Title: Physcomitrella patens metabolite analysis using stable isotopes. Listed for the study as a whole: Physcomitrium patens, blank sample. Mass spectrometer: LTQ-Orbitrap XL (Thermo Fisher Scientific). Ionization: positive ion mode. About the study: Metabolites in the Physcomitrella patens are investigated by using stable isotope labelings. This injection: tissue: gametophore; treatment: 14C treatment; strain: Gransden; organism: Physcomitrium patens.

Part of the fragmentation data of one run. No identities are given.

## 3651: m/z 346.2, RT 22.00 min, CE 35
132.1, 18.4 | 159.1, 48.0 | 160.1, 30.8 | 185.1, 25.7 | 186.1, 23.0 |
188.1, 47.9 | 189.2, 29.7 | 205.1, 16.0 | 231.2, 49.2 | 232.1, 50.9 |
241.2, 17.3 | 242.2, 40.1 | 259.2, 52.9 | 260.2, 100.0

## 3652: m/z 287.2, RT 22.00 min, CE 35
86.2, 51.0 | 112.1, 4.3 | 126.2, 15.1 | 130.1, 33.4 | 132.2, 87.0 |
140.1, 4.5 | 182.1, 52.1 | 200.2, 100.0 | 210.0, 3.8 | 228.3, 24.1 |
241.3, 81.5 | 269.1, 7.0

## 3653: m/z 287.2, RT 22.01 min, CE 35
86.1, 48.1 | 87.1, 23.3 | 130.1, 28.1 | 132.1, 63.6 | 133.2, 45.8 |
182.2, 33.2 | 183.3, 58.7 | 199.2, 40.1 | 200.1, 49.0 | 201.2, 88.7 |
229.3, 29.5 | 241.2, 21.6 | 242.2, 100.0 | 270.2, 35.7

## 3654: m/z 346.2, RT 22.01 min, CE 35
159.1, 38.8 | 160.1, 52.5 | 186.1, 28.2 | 187.1, 28.2 | 188.1, 49.1 |
189.1, 44.0 | 231.1, 36.7 | 232.2, 73.4 | 233.1, 36.8 | 242.2, 30.1 |
243.3, 37.9 | 259.1, 24.5 | 260.2, 100.0 | 261.2, 83.3

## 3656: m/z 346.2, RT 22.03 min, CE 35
132.2, 18.3 | 159.1, 67.5 | 160.1, 17.1 | 185.1, 37.4 | 187.1, 28.9 |
188.1, 59.3 | 189.2, 16.7 | 205.1, 26.9 | 231.1, 78.1 | 232.2, 33.6 |
241.1, 31.9 | 242.1, 33.1 | 259.2, 100.0 | 260.3, 57.8

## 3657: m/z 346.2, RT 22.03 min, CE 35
132.1, 15.2 | 159.1, 36.7 | 160.2, 34.9 | 185.1, 24.1 | 186.1, 18.9 |
187.3, 15.8 | 188.1, 42.7 | 189.1, 24.3 | 231.1, 40.1 | 232.1, 58.3 |
242.2, 35.1 | 243.1, 21.7 | 259.2, 40.3 | 260.2, 100.0

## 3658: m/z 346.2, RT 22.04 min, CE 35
159.2, 27.7 | 160.1, 42.9 | 186.1, 29.1 | 187.1, 25.3 | 188.2, 42.9 |
189.2, 41.0 | 231.1, 31.9 | 232.2, 69.1 | 233.3, 34.4 | 242.2, 33.5 |
243.2, 35.2 | 259.2, 26.9 | 260.2, 100.0 | 261.3, 78.7

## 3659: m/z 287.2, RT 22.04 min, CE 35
86.1, 60.8 | 112.2, 6.3 | 126.1, 12.9 | 130.1, 33.2 | 132.1, 85.2 |
182.1, 64.8 | 200.1, 100.0 | 210.1, 3.4 | 228.1, 31.8 | 241.3, 73.5 |
269.3, 11.7

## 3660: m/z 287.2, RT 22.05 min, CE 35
86.1, 69.7 | 87.1, 25.3 | 130.1, 46.4 | 132.1, 100.0 | 133.2, 44.1 |
182.2, 64.2 | 183.2, 57.2 | 199.3, 49.0 | 200.2, 79.7 | 201.2, 83.5 |
229.2, 24.1 | 241.2, 35.7 | 242.3, 97.5 | 270.1, 55.9

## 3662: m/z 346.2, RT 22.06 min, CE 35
132.2, 29.1 | 159.1, 78.6 | 160.2, 17.1 | 185.1, 39.9 | 187.1, 33.4 |
188.1, 72.2 | 189.2, 19.1 | 205.2, 25.9 | 231.1, 79.3 | 232.2, 39.3 |
241.2, 30.2 | 242.2, 36.4 | 259.2, 100.0 | 260.2, 53.0

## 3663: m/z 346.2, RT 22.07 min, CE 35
132.1, 16.1 | 159.2, 43.3 | 160.2, 29.0 | 185.1, 21.0 | 186.1, 22.5 |
187.1, 17.5 | 188.1, 47.8 | 189.2, 27.5 | 205.0, 17.8 | 231.1, 52.5 |
232.2, 52.5 | 242.2, 34.1 | 259.2, 47.6 | 260.2, 100.0

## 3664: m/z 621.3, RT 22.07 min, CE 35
559.4, 21.0 | 603.2, 100.0

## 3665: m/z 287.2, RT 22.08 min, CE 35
86.0, 61.0 | 97.3, 3.0 | 112.0, 7.8 | 126.1, 16.7 | 130.2, 34.7 |
132.1, 90.2 | 182.2, 56.5 | 200.1, 100.0 | 210.2, 3.4 | 225.2, 3.6 |
228.3, 18.8 | 241.3, 71.1 | 269.2, 20.4 | 270.4, 4.3

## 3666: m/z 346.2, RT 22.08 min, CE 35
159.1, 36.0 | 160.1, 56.1 | 186.2, 30.5 | 187.1, 31.3 | 188.1, 48.3 |
189.2, 48.2 | 231.1, 35.9 | 232.2, 66.1 | 233.1, 38.1 | 242.3, 38.9 |
243.1, 37.3 | 259.1, 31.0 | 260.2, 100.0 | 261.2, 82.1

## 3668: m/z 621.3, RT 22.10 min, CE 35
484.2, 3.8 | 559.3, 19.1 | 560.3, 10.1 | 603.3, 100.0 | 604.3, 35.6

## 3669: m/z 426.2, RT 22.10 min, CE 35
161.0, 4.4 | 231.1, 17.4 | 372.4, 7.6 | 373.1, 36.7 | 390.3, 26.0 |
391.0, 100.0 | 408.1, 5.2 | 408.8, 17.1

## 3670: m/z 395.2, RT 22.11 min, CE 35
129.1, 16.9 | 147.1, 68.2 | 230.9, 14.6 | 248.5, 3.3 | 249.1, 18.6 |
333.1, 4.3 | 340.8, 6.5 | 358.9, 10.5 | 376.2, 15.2 | 376.9, 100.0 |
385.8, 4.2

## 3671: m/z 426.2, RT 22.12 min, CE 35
161.1, 3.6 | 231.1, 3.8 | 232.1, 16.0 | 373.3, 9.6 | 374.0, 38.4 |
390.3, 4.9 | 391.2, 29.8 | 391.9, 100.0 | 409.1, 7.2 | 409.8, 14.6

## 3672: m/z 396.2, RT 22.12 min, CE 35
129.2, 12.9 | 147.0, 72.6 | 148.0, 7.3 | 231.1, 4.6 | 232.2, 10.5 |
249.4, 9.4 | 250.1, 12.0 | 341.6, 7.7 | 352.1, 4.6 | 360.0, 8.4 |
376.6, 14.0 | 377.2, 38.2 | 377.9, 100.0 | 386.9, 8.8

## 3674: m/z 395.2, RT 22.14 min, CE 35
129.2, 19.8 | 147.1, 100.0 | 231.0, 13.2 | 249.0, 22.1 | 333.2, 3.6 |
341.2, 3.8 | 359.0, 8.6 | 376.2, 16.6 | 377.0, 84.8

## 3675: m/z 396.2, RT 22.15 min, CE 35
129.2, 23.8 | 146.9, 99.7 | 148.1, 13.5 | 232.2, 8.0 | 249.2, 6.3 |
250.1, 17.2 | 342.3, 5.3 | 349.4, 4.9 | 355.4, 5.5 | 359.8, 7.2 |
377.1, 57.9 | 378.1, 100.0 | 381.2, 7.4 | 386.8, 11.0

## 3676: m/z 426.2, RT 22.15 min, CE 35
231.1, 13.6 | 372.2, 5.1 | 373.1, 34.2 | 390.8, 100.0 | 408.7, 16.6

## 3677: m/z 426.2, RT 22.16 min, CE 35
161.1, 3.4 | 232.1, 14.2 | 356.0, 3.7 | 373.1, 8.3 | 374.0, 37.5 |
390.4, 4.1 | 391.2, 24.4 | 392.0, 100.0 | 408.6, 3.4 | 409.2, 4.1 |
409.9, 14.0

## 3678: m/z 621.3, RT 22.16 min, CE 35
484.2, 6.1 | 559.3, 20.4 | 603.3, 100.0

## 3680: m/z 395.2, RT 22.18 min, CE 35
129.1, 18.8 | 147.0, 100.0 | 231.0, 12.8 | 248.9, 14.2 | 333.2, 3.6 |
341.0, 5.2 | 358.9, 7.9 | 376.3, 14.4 | 377.0, 78.7

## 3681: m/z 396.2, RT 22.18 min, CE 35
128.6, 5.3 | 129.3, 13.3 | 147.0, 73.2 | 148.1, 4.6 | 231.0, 4.5 |
232.0, 8.7 | 249.1, 4.2 | 250.1, 12.8 | 355.4, 4.2 | 360.0, 10.3 |
377.0, 40.5 | 378.0, 100.0 | 381.3, 5.4 | 386.6, 6.8

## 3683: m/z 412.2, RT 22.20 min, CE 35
353.1, 5.8 | 376.4, 4.5 | 377.0, 10.6 | 389.1, 3.5 | 394.1, 20.6 |
394.9, 100.0 | 402.7, 4.0 | 403.3, 3.7

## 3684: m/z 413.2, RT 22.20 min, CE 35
377.1, 3.6 | 378.2, 12.2 | 395.1, 26.7 | 395.9, 100.0 | 404.4, 6.0

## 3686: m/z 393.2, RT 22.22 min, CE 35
129.1, 12.5 | 147.0, 47.8 | 231.1, 13.6 | 249.1, 11.4 | 333.2, 4.1 |
341.0, 7.2 | 359.0, 15.2 | 376.4, 22.2 | 377.1, 100.0

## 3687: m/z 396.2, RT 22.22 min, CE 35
127.3, 3.1 | 129.0, 10.1 | 147.0, 32.6 | 231.1, 6.0 | 232.1, 14.6 |
250.0, 8.5 | 334.1, 3.4 | 341.9, 4.9 | 359.9, 10.2 | 377.0, 42.7 |
378.0, 100.0 | 381.2, 4.5 | 386.8, 6.1

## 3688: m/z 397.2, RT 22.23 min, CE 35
129.1, 6.4 | 147.0, 16.9 | 233.0, 14.7 | 251.1, 10.7 | 310.1, 3.8 |
311.1, 5.5 | 342.7, 4.8 | 355.3, 3.7 | 356.0, 5.0 | 361.0, 7.8 |
378.0, 17.1 | 379.0, 100.0 | 387.4, 4.1 | 388.1, 4.8

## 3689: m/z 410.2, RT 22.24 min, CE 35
377.0, 20.8 | 394.4, 30.5 | 395.0, 100.0

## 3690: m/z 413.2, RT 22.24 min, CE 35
378.0, 22.5 | 395.3, 21.0 | 395.9, 100.0

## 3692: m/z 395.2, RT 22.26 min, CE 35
147.1, 12.7 | 231.1, 10.3 | 249.1, 5.7 | 341.0, 3.7 | 358.5, 4.0 |
359.2, 8.9 | 376.4, 14.0 | 377.0, 100.0

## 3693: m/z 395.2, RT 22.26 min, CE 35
147.0, 9.0 | 232.1, 8.0 | 250.1, 3.7 | 360.0, 12.8 | 377.2, 17.3 |
378.0, 100.0

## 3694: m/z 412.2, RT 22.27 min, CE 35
377.0, 22.8 | 394.2, 14.2 | 394.9, 100.0

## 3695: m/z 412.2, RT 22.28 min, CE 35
378.0, 20.0 | 395.8, 100.0

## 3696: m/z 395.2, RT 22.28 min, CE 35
147.1, 7.1 | 310.1, 6.7 | 311.1, 4.9 | 342.7, 5.5 | 351.0, 6.2 |
356.0, 11.3 | 360.9, 10.5 | 373.9, 5.2 | 377.7, 7.5 | 378.4, 33.3 |
379.1, 100.0 | 381.0, 4.4 | 387.6, 8.9 | 388.4, 4.3

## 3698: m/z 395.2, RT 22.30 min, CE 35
147.1, 4.6 | 231.1, 5.6 | 359.1, 10.3 | 376.9, 100.0

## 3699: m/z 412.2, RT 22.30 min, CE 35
376.9, 30.2 | 394.3, 25.4 | 395.0, 100.0

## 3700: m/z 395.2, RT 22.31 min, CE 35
232.1, 5.9 | 360.0, 13.2 | 377.9, 100.0

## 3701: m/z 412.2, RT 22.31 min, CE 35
378.1, 17.1 | 395.0, 7.8 | 395.9, 100.0

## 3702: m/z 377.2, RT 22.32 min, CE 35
187.1, 5.1 | 231.0, 70.8 | 237.0, 4.5 | 315.2, 8.4 | 340.1, 4.9 |
341.0, 15.3 | 359.0, 100.0

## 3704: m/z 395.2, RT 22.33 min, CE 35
231.1, 4.4 | 359.2, 8.3 | 376.9, 100.0

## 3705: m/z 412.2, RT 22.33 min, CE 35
377.1, 28.1 | 394.4, 19.2 | 395.0, 100.0

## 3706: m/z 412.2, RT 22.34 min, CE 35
378.1, 28.3 | 395.3, 39.2 | 396.1, 100.0

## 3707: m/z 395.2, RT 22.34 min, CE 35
232.0, 7.5 | 359.5, 3.1 | 360.1, 15.2 | 377.6, 46.4 | 378.2, 100.0

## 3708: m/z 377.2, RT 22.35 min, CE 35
187.1, 4.3 | 231.1, 65.8 | 237.2, 4.0 | 255.2, 3.3 | 315.1, 11.0 |
340.1, 3.2 | 340.9, 22.2 | 359.0, 100.0

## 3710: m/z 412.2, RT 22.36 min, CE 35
377.0, 16.2 | 394.9, 100.0

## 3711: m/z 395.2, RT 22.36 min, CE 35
121.2, 8.0 | 147.0, 12.2 | 174.0, 3.4 | 243.4, 5.2 | 261.0, 8.5 |
296.0, 3.2 | 321.3, 4.2 | 341.5, 7.5 | 365.0, 6.0 | 366.4, 3.5 |
377.1, 100.0

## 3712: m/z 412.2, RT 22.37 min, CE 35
377.4, 5.2 | 378.0, 22.4 | 395.1, 18.7 | 396.0, 100.0

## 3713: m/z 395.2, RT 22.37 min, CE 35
232.0, 5.0 | 360.0, 12.4 | 377.9, 100.0

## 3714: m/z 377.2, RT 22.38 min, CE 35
127.1, 3.9 | 187.2, 3.9 | 231.1, 67.4 | 237.1, 3.0 | 315.1, 10.4 |
340.3, 3.3 | 341.0, 17.7 | 359.0, 100.0

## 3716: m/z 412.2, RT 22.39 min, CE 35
377.0, 15.9 | 394.9, 100.0

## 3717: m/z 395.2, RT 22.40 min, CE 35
251.1, 7.2 | 259.3, 7.4 | 318.2, 6.5 | 321.2, 5.7 | 333.4, 5.7 |
334.9, 5.4 | 350.2, 11.1 | 351.3, 12.1 | 354.0, 9.7 | 359.2, 6.5 |
365.4, 11.6 | 377.0, 100.0 | 385.8, 14.6 | 386.9, 8.0

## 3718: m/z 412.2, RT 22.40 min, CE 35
378.1, 21.6 | 395.1, 19.0 | 395.9, 100.0

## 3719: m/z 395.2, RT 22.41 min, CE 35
232.1, 6.8 | 359.9, 15.6 | 377.4, 32.4 | 378.1, 100.0

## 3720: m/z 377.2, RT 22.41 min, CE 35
127.1, 3.7 | 187.2, 3.9 | 231.0, 68.7 | 315.2, 8.8 | 318.2, 3.0 |
340.3, 7.3 | 341.0, 17.2 | 359.0, 100.0

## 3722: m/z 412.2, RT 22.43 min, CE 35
377.0, 19.3 | 394.3, 24.0 | 395.0, 100.0

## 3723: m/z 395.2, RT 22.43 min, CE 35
231.1, 4.6 | 359.1, 13.4 | 377.0, 100.0

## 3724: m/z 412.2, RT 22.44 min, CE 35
377.3, 3.2 | 378.0, 23.9 | 395.3, 32.6 | 395.9, 100.0

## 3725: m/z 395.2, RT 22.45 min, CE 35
147.1, 4.3 | 232.0, 4.9 | 351.1, 4.1 | 355.1, 4.8 | 359.3, 6.2 |
360.1, 14.8 | 361.0, 5.1 | 377.3, 24.5 | 378.0, 100.0 | 378.9, 5.5 |
386.8, 4.8

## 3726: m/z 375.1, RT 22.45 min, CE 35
127.1, 3.9 | 187.2, 4.6 | 231.0, 62.8 | 315.2, 7.8 | 317.2, 3.0 |
340.4, 7.0 | 341.0, 16.8 | 358.9, 100.0

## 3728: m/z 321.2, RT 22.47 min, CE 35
120.1, 100.0 | 121.2, 20.7 | 146.1, 25.6 | 166.1, 69.9 | 167.2, 17.7 |
192.2, 23.6 | 193.2, 7.1 | 216.1, 16.8 | 217.1, 8.5 | 234.2, 42.2 |
235.2, 17.7 | 262.2, 12.8 | 275.1, 8.1 | 279.0, 8.6

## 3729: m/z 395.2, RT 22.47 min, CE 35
147.1, 3.5 | 231.1, 5.5 | 359.0, 11.5 | 376.9, 100.0

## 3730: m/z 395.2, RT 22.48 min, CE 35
147.1, 3.8 | 232.1, 4.0 | 360.0, 10.1 | 360.8, 6.1 | 377.4, 27.7 |
378.0, 100.0 | 379.0, 3.8 | 387.2, 3.5

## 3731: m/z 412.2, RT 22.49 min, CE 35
376.5, 5.9 | 377.2, 18.0 | 394.4, 37.6 | 395.1, 100.0

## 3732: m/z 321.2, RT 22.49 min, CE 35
120.1, 100.0 | 121.2, 58.1 | 146.1, 22.3 | 147.1, 21.5 | 166.1, 77.7 |
167.1, 43.1 | 192.2, 24.8 | 193.3, 12.8 | 216.1, 13.1 | 217.2, 21.1 |
234.1, 27.0 | 235.2, 45.0 | 263.3, 8.7 | 276.3, 9.9

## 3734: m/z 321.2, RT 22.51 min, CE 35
120.1, 100.0 | 121.1, 27.2 | 146.1, 32.3 | 166.1, 71.8 | 167.2, 19.2 |
192.1, 27.4 | 216.1, 12.8 | 217.2, 9.3 | 234.1, 36.1 | 235.2, 14.8 |
262.2, 10.4 | 275.2, 8.8 | 276.2, 9.8 | 279.0, 18.2

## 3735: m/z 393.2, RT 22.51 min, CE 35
147.1, 5.3 | 231.1, 6.2 | 359.0, 13.5 | 376.9, 100.0 | 385.8, 4.4

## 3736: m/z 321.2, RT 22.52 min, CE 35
120.1, 100.0 | 121.1, 63.7 | 146.1, 25.3 | 147.2, 19.1 | 166.1, 65.1 |
167.2, 57.4 | 192.0, 25.3 | 193.2, 19.9 | 216.3, 13.3 | 217.1, 20.3 |
234.2, 38.6 | 235.2, 54.7 | 276.1, 15.8 | 304.2, 13.5

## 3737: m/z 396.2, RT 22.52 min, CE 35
147.1, 5.2 | 232.2, 6.1 | 250.1, 4.2 | 360.1, 15.7 | 377.4, 22.2 |
378.1, 100.0 | 386.8, 6.1

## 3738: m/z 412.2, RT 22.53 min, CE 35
366.1, 4.1 | 376.5, 11.6 | 377.1, 25.4 | 394.3, 23.4 | 395.1, 100.0 |
403.1, 4.3

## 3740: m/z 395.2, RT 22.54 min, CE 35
127.2, 3.0 | 145.0, 11.9 | 147.2, 5.2 | 231.2, 7.7 | 248.5, 3.1 |
353.9, 3.4 | 359.0, 12.8 | 376.3, 29.3 | 377.1, 100.0 | 386.0, 4.0 |
387.1, 3.5

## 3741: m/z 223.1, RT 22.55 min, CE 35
207.1, 100.0 | 209.0, 11.0

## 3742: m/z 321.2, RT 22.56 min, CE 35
120.1, 100.0 | 146.1, 27.5 | 156.1, 10.5 | 166.1, 74.3 | 171.3, 6.4 |
192.0, 20.0 | 216.3, 18.5 | 234.2, 48.8 | 262.2, 11.0 | 267.6, 7.0 |
275.3, 14.8 | 280.0, 32.7 | 297.9, 8.9 | 303.1, 26.0

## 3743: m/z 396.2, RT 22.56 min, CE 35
129.2, 4.6 | 232.1, 12.5 | 249.6, 5.5 | 250.2, 7.2 | 350.9, 5.6 |
355.0, 4.6 | 360.1, 10.5 | 377.2, 12.2 | 378.0, 100.0 | 386.7, 4.7

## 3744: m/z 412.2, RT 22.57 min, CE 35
265.0, 3.5 | 283.3, 3.1 | 325.3, 3.9 | 353.3, 3.5 | 367.1, 3.4 |
377.0, 25.8 | 394.4, 41.1 | 395.0, 100.0 | 402.9, 3.8 | 403.7, 3.2

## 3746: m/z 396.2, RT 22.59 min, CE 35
127.1, 3.3 | 129.2, 4.2 | 145.0, 4.6 | 147.1, 4.8 | 230.9, 12.0 |
232.1, 6.6 | 248.9, 15.5 | 250.0, 7.5 | 359.1, 4.6 | 360.0, 3.1 |
375.9, 9.7 | 376.9, 100.0 | 377.9, 40.9

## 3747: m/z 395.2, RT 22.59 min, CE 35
129.2, 3.7 | 147.2, 3.2 | 231.1, 9.9 | 248.4, 3.6 | 249.1, 15.9 |
359.0, 4.1 | 375.9, 7.4 | 376.8, 100.0 | 386.0, 3.8

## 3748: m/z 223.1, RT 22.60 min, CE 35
207.0, 100.0 | 209.2, 9.4

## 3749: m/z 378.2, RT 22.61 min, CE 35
232.1, 12.7 | 243.2, 30.7 | 250.0, 7.3 | 271.1, 100.0 | 291.1, 15.4 |
319.1, 44.0 | 336.9, 4.4 | 341.8, 3.5 | 360.0, 17.4

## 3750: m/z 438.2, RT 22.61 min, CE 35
145.1, 23.8 | 155.1, 9.1 | 173.2, 30.8 | 231.2, 27.5 | 248.9, 8.8 |
367.2, 18.7 | 385.1, 52.0 | 392.2, 9.2 | 392.9, 19.6 | 402.3, 24.7 |
403.0, 100.0 | 419.8, 11.5 | 420.5, 13.2 | 429.1, 8.6

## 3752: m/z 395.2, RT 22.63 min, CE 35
127.1, 3.1 | 129.2, 6.0 | 145.1, 4.3 | 230.9, 23.3 | 249.0, 29.3 |
359.0, 5.0 | 376.1, 24.6 | 376.9, 100.0

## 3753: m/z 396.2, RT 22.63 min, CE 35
129.1, 4.4 | 147.1, 3.4 | 230.9, 6.0 | 232.0, 16.5 | 249.2, 8.2 |
250.1, 21.4 | 360.2, 5.1 | 376.3, 4.6 | 377.0, 32.0 | 377.8, 100.0

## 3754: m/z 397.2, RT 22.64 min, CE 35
232.8, 23.3 | 250.0, 6.7 | 251.1, 18.8 | 310.3, 3.9 | 355.2, 4.8 |
361.1, 4.8 | 376.9, 3.2 | 378.1, 28.8 | 378.9, 100.0 | 387.8, 4.3

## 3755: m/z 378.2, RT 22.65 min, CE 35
128.5, 3.3 | 129.2, 8.0 | 231.1, 5.2 | 232.1, 18.2 | 243.2, 29.9 |
249.0, 5.0 | 250.0, 19.3 | 271.2, 100.0 | 291.2, 11.6 | 318.5, 9.1 |
319.3, 39.3 | 337.0, 6.0 | 359.9, 12.9

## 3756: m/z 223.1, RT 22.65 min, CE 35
207.1, 100.0 | 209.0, 11.1

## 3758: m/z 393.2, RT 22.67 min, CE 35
129.1, 3.7 | 231.0, 21.8 | 248.9, 26.1 | 358.9, 4.2 | 376.0, 14.1 |
376.8, 100.0

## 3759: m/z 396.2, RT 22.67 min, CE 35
129.2, 4.6 | 231.0, 7.5 | 232.1, 17.4 | 248.8, 6.6 | 250.0, 23.8 |
360.1, 5.7 | 376.9, 27.3 | 377.8, 100.0 | 386.6, 4.0

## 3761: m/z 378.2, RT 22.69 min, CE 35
128.0, 9.8 | 129.0, 22.6 | 231.0, 8.3 | 232.0, 46.7 | 243.3, 30.6 |
249.8, 46.6 | 271.1, 100.0 | 291.2, 16.5 | 314.8, 8.6 | 318.4, 10.8 |
319.2, 40.4 | 337.0, 11.3 | 359.5, 10.8 | 360.1, 30.1
